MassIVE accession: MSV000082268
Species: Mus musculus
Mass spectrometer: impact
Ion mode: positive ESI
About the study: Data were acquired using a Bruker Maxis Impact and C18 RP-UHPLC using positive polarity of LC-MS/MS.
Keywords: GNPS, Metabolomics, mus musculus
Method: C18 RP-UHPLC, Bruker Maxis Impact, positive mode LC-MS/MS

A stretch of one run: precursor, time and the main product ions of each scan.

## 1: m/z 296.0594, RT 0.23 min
[104.1048, 100]
[86.0947, 34]
[236.9851, 25]
[296.0593, 10]
[148.0010, 10]
[148.0572, 8]
[105.1072, 7]
[136.0460, 6]
[170.0316, 5]
[130.0463, 5]
[60.0813, 5]
[196.8709, 4]
[203.0488, 4]

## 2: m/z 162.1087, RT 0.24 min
[162.1086, 100]
[103.0368, 64]
[102.0892, 61]
[84.0430, 38]
[85.0274, 32]
[60.0810, 11]
[58.0659, 8]
[130.0609, 6]
[104.0396, 5]
[132.0815, 4]

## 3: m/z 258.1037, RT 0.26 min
[124.9966, 100]
[184.0686, 63]
[104.1044, 48]
[86.0946, 20]
[98.9820, 14]
[166.0582, 8]
[258.1048, 5]
[143.0061, 4]
[105.1071, 3]
[185.0726, 2]

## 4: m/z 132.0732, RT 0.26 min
[88.0198, 100]
[58.9948, 36]
[132.0739, 15]
[90.0522, 11]
[104.9985, 8]
[87.0533, 7]
[57.9872, 7]
[84.0429, 6]
[84.0811, 6]
[61.0127, 5]
[89.0204, 4]

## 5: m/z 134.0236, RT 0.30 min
[119.0321, 100]
[110.0322, 76]
[94.0375, 23]
[91.0525, 14]
[92.0222, 10]
[82.0400, 7]
[120.0168, 5]
[65.0394, 5]

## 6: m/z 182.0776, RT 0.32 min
[91.0529, 100]
[136.0728, 80]
[119.0466, 71]
[123.0415, 52]
[95.0474, 42]
[107.0472, 24]
[118.0619, 8]
[147.0408, 8]
[92.0560, 7]
[120.0504, 6]
[137.0761, 6]
[109.0623, 5]
[124.0447, 4]
[103.0520, 3]
[105.0422, 3]
[117.0550, 3]

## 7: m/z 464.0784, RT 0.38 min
[252.0710, 100]
[136.0611, 36]
[162.0771, 21]
[152.0560, 19]
[253.0685, 12]
[206.0660, 10]
[234.0603, 8]
[192.0484, 8]
[188.0556, 7]
[112.0521, 3]
[97.0304, 3]
[250.0965, 3]
[163.0743, 3]

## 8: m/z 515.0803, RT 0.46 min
[152.0565, 100]
[166.0724, 25]
[97.0273, 14]
[153.0594, 13]
[136.0598, 13]
[112.0515, 8]
[149.0439, 5]
[135.0283, 5]
[307.0290, 3]
[180.0896, 3]
[153.0345, 3]
[191.0467, 3]

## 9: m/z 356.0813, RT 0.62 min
[180.0888, 100]
[112.0508, 63]
[97.0278, 11]
[181.0912, 10]
[261.1261, 8]
[152.0570, 5]

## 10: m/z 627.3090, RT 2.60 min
[187.1073, 100]
[624.0330, 74]
[384.1842, 22]
[159.0778, 15]
[625.0383, 15]
[169.0979, 12]
[242.1140, 12]
[613.2916, 12]
[188.1103, 11]
[455.2224, 11]
[313.1512, 10]
[131.0815, 9]
[70.0642, 9]
[366.1789, 9]
[356.1932, 8]
[542.0120, 8]
[385.1915, 7]
[295.1406, 7]
[437.2097, 7]
[552.2756, 7]
[542.2571, 6]
[230.1127, 6]
[198.0880, 6]
[479.9934, 6]
[623.3059, 6]
[297.1568, 5]
[453.2100, 5]
[560.0201, 5]

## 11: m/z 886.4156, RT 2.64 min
[414.2336, 100]
[886.4124, 67]
[226.1184, 67]
[797.3713, 45]
[325.1858, 33]
[415.2405, 29]
[473.1868, 25]
[798.3679, 20]
[698.2963, 19]
[201.1234, 15]
[397.2115, 14]
[341.1433, 13]
[245.0792, 13]
[529.2603, 12]
[440.2168, 11]
[570.2510, 10]
[455.1745, 9]
[297.1911, 8]
[779.3612, 8]
[552.2371, 8]
[211.1081, 7]
[326.1854, 7]
[227.1203, 7]
[587.2767, 7]
[340.1507, 7]
[769.3699, 7]
[699.2966, 6]
[229.1221, 6]

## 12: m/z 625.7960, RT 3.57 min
[623.0314, 100]
[622.0293, 52]
[624.0344, 18]
[540.0056, 10]
[541.0104, 8]
[477.9880, 6]
[558.0177, 4]
[559.0202, 3]
[475.9934, 3]
[478.9913, 3]
[455.9859, 2]
[393.9671, 2]
[413.9766, 2]
[415.9722, 2]
